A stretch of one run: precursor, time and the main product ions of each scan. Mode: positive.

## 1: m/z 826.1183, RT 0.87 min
Major	188.070,622.029
Moderate	205.096,623.031
Minor	144.082,146.059,189.074,206.102,540.007,621.916,624.032,644.008

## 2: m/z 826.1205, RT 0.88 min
Major	188.070,622.030
Moderate	623.030
Minor	146.060,159.093,189.073,203.054,205.096,206.100,227.084,540.004,624.029,644.021

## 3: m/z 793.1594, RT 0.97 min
Major	172.133
Moderate	154.122,173.137
Minor	119.085,137.096,138.102,155.106,155.122,173.111,174.143

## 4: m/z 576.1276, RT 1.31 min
Major	254.033
Moderate	210.043,218.013,228.055,236.023,255.038,272.041,327.103,345.110,397.066,415.083
Minor	105.033,144.993,174.024,180.065,192.035,229.058,237.026,253.906,256.039,273.049,278.030,296.037,328.108,346.104,353.074,358.053,371.083,372.065,372.094,398.065,416.081,435.014,453.036,510.023,510.059

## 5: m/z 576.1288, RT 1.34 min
Major	254.034
Moderate	192.033,210.043,218.013,228.054,236.022,255.037,272.045,327.095,345.111,397.069,415.079
Minor	105.032,174.022,180.066,181.065,211.044,224.026,237.028,246.052,269.066,273.039,277.046,328.105,346.116,353.080,354.087,358.059,371.084,372.097,398.075,399.071,416.086,453.023,510.043

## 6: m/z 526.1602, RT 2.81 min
Major	106.065,160.042,174.058,307.110,324.138
Moderate	128.051,147.089,151.084,173.075,175.085,189.068,191.082,201.065,220.106,259.072,261.102,264.101,278.135,279.115,325.139,333.089,350.110
Minor	132.046,132.077,146.061,176.055,192.055,213.062,216.085,217.080,219.088,262.090,280.122,289.101,304.110,308.116

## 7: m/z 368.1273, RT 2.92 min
Major	139.066,148.055,151.066,163.067,165.082,191.097,197.071,222.103,227.082,252.114,328.129
Moderate	137.061,149.062,152.071,153.081,164.073,171.090,179.097,180.094,181.076,195.090,223.109,224.083,225.090,228.088,238.099,241.096,267.112,273.090,282.123
Minor	125.051,136.054,177.077,179.060,226.097,239.108

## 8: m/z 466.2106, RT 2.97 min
Major	407.188
Moderate	106.063,349.183,408.192
Minor	100.075,147.095,160.040,175.085,189.066,227.109,247.091,248.135,261.108,262.082,279.119,305.152,307.114,324.136,363.088,363.170,407.094,409.197

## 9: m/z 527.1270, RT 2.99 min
Major	218.093,271.132,298.118,315.120,350.117
Moderate	106.063,131.014,147.091,151.983,160.042,165.065,201.066,219.097,244.070,255.110,272.139,297.111,299.117,302.090,304.110,305.115,351.121,374.080
Minor	128.054,173.071,174.060,175.088,177.066,216.081,270.129,276.043,276.094,316.129,324.136,330.093,394.103

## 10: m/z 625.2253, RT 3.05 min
Major	622.027
Moderate	540.004,623.030
Minor	106.065,125.991,160.042,247.934,280.130,289.940,292.925,311.947,331.955,333.087,351.961,353.954,393.966,394.967,395.965,413.979,415.968,455.987,457.981,475.990,477.990,541.006,558.016,559.018

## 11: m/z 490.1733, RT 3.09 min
Major	183.047,225.094
Moderate	184.050,226.096
Minor	103.038,113.024,120.011,122.027,133.086,140.999,149.060,151.076,155.015,185.044,193.122,194.127,227.090,314.139,315.146

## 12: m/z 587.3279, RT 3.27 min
Major	585.290
Moderate	352.124
Minor	110.069,133.088,190.991,430.106,448.741,468.219,558.023

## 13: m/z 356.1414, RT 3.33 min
Major	221.106
Moderate	222.110,247.122
Minor	114.092,196.073,198.034,223.116,228.048,248.123,269.075,270.073,308.177,309.173,356.139

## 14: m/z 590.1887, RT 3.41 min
Major	352.126,430.105,468.220
Moderate	106.064,160.041,199.046,210.056,270.119,271.069,315.142,333.090,353.127,387.164,403.128,431.107,469.222,518.203
Minor	143.080,165.063,178.087,201.064,216.065,223.106,248.139,277.094,279.065,284.055,298.079,312.089,326.145,349.121,350.097,382.140,389.113,436.192,546.194

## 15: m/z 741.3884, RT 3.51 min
Major	741.386
Minor	84.077,129.104,133.081,143.083,179.122,193.121,194.125,203.106,218.093,241.030,245.067,260.135,336.061,358.078,369.100,369.148,370.152,394.127,412.234,432.226,457.079,738.442

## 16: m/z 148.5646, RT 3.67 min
Major	139.054
Moderate	140.054
Minor	113.036,115.055,136.987,137.038

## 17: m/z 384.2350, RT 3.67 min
Major	221.107
Moderate	222.110,247.123,336.171
Minor	80.055,84.078,89.048,89.062,103.041,110.071,111.050,114.041,118.066,133.081,136.076,142.085,149.013,153.056,177.107,178.065,187.084,194.099,198.047,199.041,207.066,223.090,228.042,232.051,250.148,251.073,268.169,269.079,276.149,306.227,331.218,339.117

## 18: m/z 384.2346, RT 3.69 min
Major	221.107
Moderate	222.110,247.123
Minor	142.089,196.073,198.039,228.048,248.126,269.072,324.116,336.170,337.176

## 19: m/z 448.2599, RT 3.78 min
Major	133.084,177.110,233.066,251.080,277.097,321.113
Moderate	87.046,89.061,131.071,161.066,163.029,175.094,183.079,189.049,196.086,205.093,207.054,225.068,241.108,255.110,267.082,273.122,287.137,299.151,303.112,306.151,347.138,365.159,391.163,409.180

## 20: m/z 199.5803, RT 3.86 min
Major	113.108,139.052,183.026,196.075
Moderate	114.113,140.050,144.995,159.026,166.068,169.069,177.062,178.059,184.031,197.076

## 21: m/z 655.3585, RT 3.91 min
Major	655.352
Moderate	481.262,652.345,652.847,653.348
Minor	89.061,111.044,133.085,155.067,173.076,177.112,199.094,217.103,243.118,261.132,287.148,305.156,306.158,349.182,350.190,375.195,393.210,394.209,419.217,437.235,438.239,482.267,525.287,547.270,565.281,609.312,630.330,653.847

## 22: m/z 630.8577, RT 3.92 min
Major	133.085
Moderate	89.057,111.044,113.062,137.059,155.070,177.112,239.149,283.171,349.183,437.235,481.255
Minor	87.041,95.049,99.043,109.063,125.058,134.089,143.080,195.126,199.100,200.100,221.134,243.128,255.108,287.146,305.153,331.165,332.116,375.202,377.084,393.202,394.221,451.145,459.279,525.278

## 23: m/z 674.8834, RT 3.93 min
Major	133.085,305.156,349.184,393.209,437.233,481.260
Moderate	89.059,111.045,137.059,155.069,177.112,195.121,199.097,217.103,239.150,243.119,261.132,283.176,287.147,327.201,331.175,375.203,415.198,419.228,438.243,463.248,525.285,569.313,609.314,653.337
Minor	547.274

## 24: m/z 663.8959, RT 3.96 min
Major	133.086,437.238
Moderate	89.060,113.060,177.111,199.099,221.141,239.148,243.125,261.133,283.174,305.153,349.187,393.209,481.257,525.286,526.290,569.316,622.031
Minor	107.046,131.067,155.071,157.092,158.087,217.106,275.003,287.154,331.166,350.182,394.220,399.062,415.253,419.235,470.224,503.313,570.333

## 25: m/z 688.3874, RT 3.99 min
Major	133.085,261.130,305.154,349.183,393.207,437.235,481.260
Moderate	89.061,111.044,131.070,137.058,151.099,155.068,173.078,177.113,178.115,199.096,217.105,221.138,239.148,243.120,245.138,262.129,283.176,290.953,327.200,331.175,375.205,438.240,482.266,507.268,525.291,569.312,570.327,613.346
Minor	195.125

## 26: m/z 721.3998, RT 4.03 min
Major	721.392
Moderate	133.085,155.071,177.112,261.130,349.184,393.209,437.235,481.262,525.283,569.313,718.388,718.888,719.382
Minor	87.041,89.058,111.042,131.067,137.060,175.093,199.092,217.105,221.136,243.124,283.177,287.146,305.158,327.195,331.174,375.196,419.223,438.240,482.265,526.294,613.344,719.884

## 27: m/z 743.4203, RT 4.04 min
Major	133.085,393.209,437.238,481.258,525.291,740.400,740.896,741.400
Moderate	113.058,137.060,177.112,199.096,217.103,243.120,261.133,305.156,331.173,349.183,375.204,438.240,463.253,482.266,569.314,741.898
Minor	89.061,131.070,155.069,175.096,221.138,225.117,287.143,327.196,394.215,526.294,547.271,635.332

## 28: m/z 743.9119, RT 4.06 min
Major	743.908
Moderate	89.060,133.085,177.112,305.155,349.184,393.207,437.236,481.263,525.293,569.315,740.893,741.400
Minor	113.056,134.091,155.071,195.119,199.096,217.107,221.140,239.151,243.125,261.130,287.149,331.180,375.200,419.222,463.248,482.267,526.291,569.266,570.315,613.334,740.394,741.901,742.380

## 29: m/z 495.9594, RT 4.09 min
Major	275.014,303.010
Moderate	133.084,276.018,277.010,305.006,321.022,323.019
Minor	87.043,89.059,90.060,95.047,111.046,121.059,137.062,141.017,145.099,147.121,155.071,163.008,177.114,178.116,194.118,195.134,207.068,219.069,229.058,231.049,265.034,278.016,278.104,304.011,321.126,322.022,351.169,393.212

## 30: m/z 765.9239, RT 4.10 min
Major	133.086,177.111,765.913
Moderate	89.058,131.068,137.057,155.069,175.095,221.139,239.145,243.123,283.168,287.146,305.156,331.174,349.179,375.199,393.204,437.235,481.260,525.287,569.312,613.337,762.399,762.915
Minor	111.044,178.114,199.099,244.125,261.128,327.203,419.225,438.242,463.255,526.295,763.412

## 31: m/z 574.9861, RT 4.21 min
Major	165.063,352.125,430.100
Moderate	133.087,271.069,353.128,431.109,525.294,569.316
Minor	114.036,132.044,143.080,160.041,177.113,180.026,182.026,199.047,210.057,215.012,249.088,255.112,261.136,277.098,298.079,305.154,328.059,349.183,354.037,354.134,376.092,393.210,432.116,437.228,438.244,481.262,482.270

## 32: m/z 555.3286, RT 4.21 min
Major	143.081,162.039
Moderate	132.043,144.084,160.042,161.045,178.085,201.066,259.071,335.088,378.093
Minor	114.037,115.048,116.032,133.047,145.086,146.060,163.041,173.071,174.073,179.087,202.070,203.069,206.082,213.066,220.024,260.075,261.076,274.118,289.082,333.090,334.093,336.089,377.095,410.119,411.125

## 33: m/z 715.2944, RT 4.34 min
Major	337.116
Moderate	338.118,369.141
Minor	315.134,325.126,339.115,367.109,367.135,369.092,370.144

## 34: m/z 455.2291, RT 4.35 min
Major	144.950,146.946
Moderate	109.099,111.117,127.111,205.098,231.111
Minor	106.063,130.065,145.953,149.026,199.991,203.115,216.008,219.115,232.114,234.063,237.089,239.112,248.164,274.122,278.178,280.093,318.107,393.082,436.076,438.071

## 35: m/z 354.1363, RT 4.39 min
Major	265.109,292.136
Moderate	210.039,249.121,250.087,250.120,262.124,263.132,266.116,267.109,276.107,293.154
Minor	107.090,118.986,172.950,173.130,232.081,248.106,249.081,263.098,277.112,290.122,294.130,354.141

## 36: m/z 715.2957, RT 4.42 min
Major	337.115,369.142
Moderate	338.119
Minor	339.122,370.145,371.147

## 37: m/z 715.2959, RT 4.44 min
Major	337.115,369.142
Moderate	338.117,370.145
Minor	325.122,339.120,371.148

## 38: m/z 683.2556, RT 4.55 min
Major	190.085,315.094,317.111,333.142,461.156,511.199
Moderate	106.062,148.077,188.070,191.083,192.101,205.097,207.110,229.095,231.116,233.090,248.124,266.105,271.108,275.079,289.123,299.109,301.144,307.115,315.144,316.100,324.138,333.087,334.142,341.106,443.136,462.160,512.223,529.206,587.209,622.024

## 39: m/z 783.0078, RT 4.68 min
Major	100.111,657.995,783.007
Moderate	657.011,658.998
Minor	86.096,101.114,398.838,489.935,657.828,660.005,765.007

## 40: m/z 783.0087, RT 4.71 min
Major	100.111,657.995,783.008
Moderate	657.010,658.997
Minor	86.097,101.116,184.069,398.835,445.944,489.942,613.999,657.857,660.010

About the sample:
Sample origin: Homo sapiens
Instrument: maXis
Material: plasma
Data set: S aureus infection biomarkers
